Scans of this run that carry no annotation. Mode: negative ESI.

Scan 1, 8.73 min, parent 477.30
big peaks [> 30 %]: 477.30
mid-size peaks [5–30 %]: 477.36

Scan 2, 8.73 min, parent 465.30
big peaks [> 30 %]: 407.27	465.30
mid-size peaks [5–30 %]: 389.25	408.27
small peaks [≤ 5 %]: 114.03	387.28	389.30	405.29	465.23

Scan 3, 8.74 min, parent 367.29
big peaks [> 30 %]: 267.27	268.28	295.30	306.20	323.29	367.29
mid-size peaks [5–30 %]: 126.90	252.01	287.30	293.29

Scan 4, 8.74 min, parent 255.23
big peaks [> 30 %]: 254.22	255.23

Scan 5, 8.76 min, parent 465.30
big peaks [> 30 %]: 407.27	465.30
mid-size peaks [5–30 %]: 389.25
small peaks [≤ 5 %]: 390.25	405.29

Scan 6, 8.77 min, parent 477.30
big peaks [> 30 %]: 477.30
small peaks [≤ 5 %]: 126.91	477.36

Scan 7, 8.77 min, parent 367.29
big peaks [> 30 %]: 267.27	306.20	307.20	323.29
mid-size peaks [5–30 %]: 220.09	221.09	237.10	269.28	281.25

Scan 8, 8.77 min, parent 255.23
big peaks [> 30 %]: 255.23

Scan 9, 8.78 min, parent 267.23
big peaks [> 30 %]: 267.23
mid-size peaks [5–30 %]: 151.08

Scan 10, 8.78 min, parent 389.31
big peaks [> 30 %]: 329.29

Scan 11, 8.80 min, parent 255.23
big peaks [> 30 %]: 255.23

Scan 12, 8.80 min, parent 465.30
big peaks [> 30 %]: 389.25	407.26	465.30
mid-size peaks [5–30 %]: 405.28	406.29

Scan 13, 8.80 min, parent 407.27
big peaks [> 30 %]: 389.26	390.26	407.26
mid-size peaks [5–30 %]: 279.20	391.26

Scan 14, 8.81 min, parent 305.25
big peaks [> 30 %]: 219.09	289.17	305.20	305.25
mid-size peaks [5–30 %]: 220.08	305.21

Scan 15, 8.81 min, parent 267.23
big peaks [> 30 %]: 267.23

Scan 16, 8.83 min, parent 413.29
big peaks [> 30 %]: 329.29

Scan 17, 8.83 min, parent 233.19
big peaks [> 30 %]: 233.05	233.19
mid-size peaks [5–30 %]: 203.14

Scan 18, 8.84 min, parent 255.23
big peaks [> 30 %]: 255.23
mid-size peaks [5–30 %]: 169.01	255.20

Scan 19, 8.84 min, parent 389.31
big peaks [> 30 %]: 327.24

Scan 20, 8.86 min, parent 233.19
big peaks [> 30 %]: 233.19	233.19
mid-size peaks [5–30 %]: 203.14

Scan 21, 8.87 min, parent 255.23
big peaks [> 30 %]: 255.23
small peaks [≤ 5 %]: 170.26

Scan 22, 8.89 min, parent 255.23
big peaks [> 30 %]: 255.23
small peaks [≤ 5 %]: 237.22

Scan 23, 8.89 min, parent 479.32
big peaks [> 30 %]: 479.32
mid-size peaks [5–30 %]: 181.16	477.30

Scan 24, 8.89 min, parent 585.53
big peaks [> 30 %]: 255.23
mid-size peaks [5–30 %]: 256.24

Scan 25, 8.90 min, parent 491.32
big peaks [> 30 %]: 491.32
mid-size peaks [5–30 %]: 126.91	255.23

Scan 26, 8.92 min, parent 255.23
big peaks [> 30 %]: 255.23
small peaks [≤ 5 %]: 237.22

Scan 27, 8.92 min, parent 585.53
big peaks [> 30 %]: 255.23
mid-size peaks [5–30 %]: 256.24

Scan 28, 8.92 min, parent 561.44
big peaks [> 30 %]: 255.23
mid-size peaks [5–30 %]: 256.24	303.23	304.23	305.20

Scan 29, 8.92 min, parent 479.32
big peaks [> 30 %]: 479.32
mid-size peaks [5–30 %]: 126.90	182.16	389.25	479.36

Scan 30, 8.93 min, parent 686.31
big peaks [> 30 %]: 179.06	255.23	353.27	641.57	642.58

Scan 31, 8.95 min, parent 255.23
big peaks [> 30 %]: 255.23
small peaks [≤ 5 %]: 237.22

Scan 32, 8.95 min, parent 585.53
big peaks [> 30 %]: 255.23
mid-size peaks [5–30 %]: 256.24

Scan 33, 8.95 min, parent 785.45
big peaks [> 30 %]: 785.45

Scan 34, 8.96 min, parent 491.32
big peaks [> 30 %]: 491.32
mid-size peaks [5–30 %]: 255.24	281.25	282.25

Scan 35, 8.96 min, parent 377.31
big peaks [> 30 %]: 377.31

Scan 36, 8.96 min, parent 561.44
big peaks [> 30 %]: 255.23
mid-size peaks [5–30 %]: 256.24	303.23	304.24
small peaks [≤ 5 %]: 229.18	333.21

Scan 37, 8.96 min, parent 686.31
big peaks [> 30 %]: 126.91	255.23	256.24	355.32	641.57
mid-size peaks [5–30 %]: 312.29	355.26	642.59	686.50

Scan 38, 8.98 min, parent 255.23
big peaks [> 30 %]: 255.23
small peaks [≤ 5 %]: 237.22

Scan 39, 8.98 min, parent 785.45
big peaks [> 30 %]: 785.45
small peaks [≤ 5 %]: 231.97

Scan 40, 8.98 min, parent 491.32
big peaks [> 30 %]: 491.32
mid-size peaks [5–30 %]: 281.25

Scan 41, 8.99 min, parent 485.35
big peaks [> 30 %]: 111.08	126.90	173.08	229.11	255.23
mid-size peaks [5–30 %]: 155.07	247.12	485.34

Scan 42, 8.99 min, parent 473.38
big peaks [> 30 %]: 473.39

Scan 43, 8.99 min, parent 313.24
big peaks [> 30 %]: 255.23

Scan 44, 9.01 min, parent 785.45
big peaks [> 30 %]: 785.45
mid-size peaks [5–30 %]: 247.17
small peaks [≤ 5 %]: 225.01	785.67

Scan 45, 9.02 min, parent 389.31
big peaks [> 30 %]: 329.29	329.33	389.30

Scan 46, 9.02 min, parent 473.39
big peaks [> 30 %]: 473.38
mid-size peaks [5–30 %]: 387.27

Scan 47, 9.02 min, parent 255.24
big peaks [> 30 %]: 255.23
small peaks [≤ 5 %]: 237.22

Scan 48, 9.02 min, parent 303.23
big peaks [> 30 %]: 303.23
mid-size peaks [5–30 %]: 256.24
small peaks [≤ 5 %]: 219.09	255.24	257.24	303.37

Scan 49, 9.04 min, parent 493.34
big peaks [> 30 %]: 493.33
mid-size peaks [5–30 %]: 118.99	433.26	491.32

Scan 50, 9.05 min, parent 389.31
big peaks [> 30 %]: 304.24	329.29

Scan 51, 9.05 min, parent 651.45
big peaks [> 30 %]: 651.44

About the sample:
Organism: Asparagopsis taxiformis
Mass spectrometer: Bruker timsTOF
Sampling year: 2021
Time: Winter
Material: gametophyte thalli
This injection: temp: 20; site: Shikmona; chromatography: Reversed phase; Phenomenex Kinetex C18 (50 x 2.1mm,1.7um)
Study: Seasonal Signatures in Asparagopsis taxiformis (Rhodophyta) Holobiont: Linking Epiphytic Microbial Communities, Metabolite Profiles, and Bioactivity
